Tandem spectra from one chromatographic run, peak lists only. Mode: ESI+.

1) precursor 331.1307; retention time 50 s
BIG PEAKS (above 40% of base peak): 331.1278; 98.9843; 149.0226; 176.9906; 270.2441; 150.0252
MID-SIZE PEAKS (10-40%): 314.1439; 175.0129; 314.2401; 91.0537

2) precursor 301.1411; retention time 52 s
BIG PEAKS (above 40% of base peak): 301.1400
SMALL PEAKS (below 10%): 58.0672; 180.9765; 140.1424; 240.2311; 235.1658; 141.1473; 209.1508; 236.1699; 264.2338

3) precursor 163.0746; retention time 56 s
BIG PEAKS (above 40% of base peak): 105.0335; 163.0749; 77.0396
SMALL PEAKS (below 10%): 53.0413; 51.0252; 50.0172

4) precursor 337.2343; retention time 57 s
BIG PEAKS (above 40% of base peak): 337.2346
MID-SIZE PEAKS (10-40%): 319.1945; 216.9488; 207.0976; 319.2276; 59.0616
SMALL PEAKS (below 10%): 234.9568; 319.2643; 277.1497; 81.0717

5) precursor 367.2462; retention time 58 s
BIG PEAKS (above 40% of base peak): 367.2457
MID-SIZE PEAKS (10-40%): 88.1131; 89.1151; 149.0577
SMALL PEAKS (below 10%): 349.3088; 121.0279; 317.2049; 307.1839; 335.2520; 255.1978

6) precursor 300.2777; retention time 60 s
BIG PEAKS (above 40% of base peak): 300.2769
MID-SIZE PEAKS (10-40%): 58.0673; 140.1428
SMALL PEAKS (below 10%): 235.1657; 209.1506; 263.7318; 275.1984; 261.1821; 283.1740; 283.2269

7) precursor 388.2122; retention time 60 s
BIG PEAKS (above 40% of base peak): 388.2114
MID-SIZE PEAKS (10-40%): 371.3133; 129.0532; 163.0746; 371.1988; 371.2299; 353.2641; 147.0640
SMALL PEAKS (below 10%): 328.0787; 105.0677

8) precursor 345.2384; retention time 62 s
BIG PEAKS (above 40% of base peak): 345.2395
MID-SIZE PEAKS (10-40%): 262.9817; 328.0804; 131.0844
SMALL PEAKS (below 10%): 164.0779; 104.9926; 163.0749; 251.1399; 327.2289; 165.0788

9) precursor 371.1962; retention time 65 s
BIG PEAKS (above 40% of base peak): 59.0622; 129.0541
MID-SIZE PEAKS (10-40%): 268.2646; 259.1894; 147.0647; 356.2250; 241.1813; 101.0628
SMALL PEAKS (below 10%): 107.0921; 55.0555

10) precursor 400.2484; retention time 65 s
BIG PEAKS (above 40% of base peak): 88.1125; 400.2515
SMALL PEAKS (below 10%): 299.1569; 300.1645; 333.2437; 199.0697; 364.2791; 200.0748; 383.2810; 383.3200

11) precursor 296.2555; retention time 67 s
BIG PEAKS (above 40% of base peak): 296.2557; 149.0221
MID-SIZE PEAKS (10-40%): 279.1590; 205.0862
SMALL PEAKS (below 10%): 279.2305; 57.0712; 278.2477; 293.1728; 162.0993; 279.1937

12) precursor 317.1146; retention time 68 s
BIG PEAKS (above 40% of base peak): 317.1143; 256.9641
MID-SIZE PEAKS (10-40%): 282.2513; 300.2612; 274.9777; 98.9748; 281.2574; 299.2720
SMALL PEAKS (below 10%): 214.9544; 256.2623

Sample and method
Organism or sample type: Homo sapiens
Run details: dose: 200 uM; time: 24 h; medium: delipidated serum DMEM; material: cells; method: QTOF positive mode; genotype: empty vector; strain: Huh7 Lok cell line; treatment: oleic acid
Study: Metabolomics Workbench ST000685 - GNPS - Lipidomics analysis for human liver cell lines
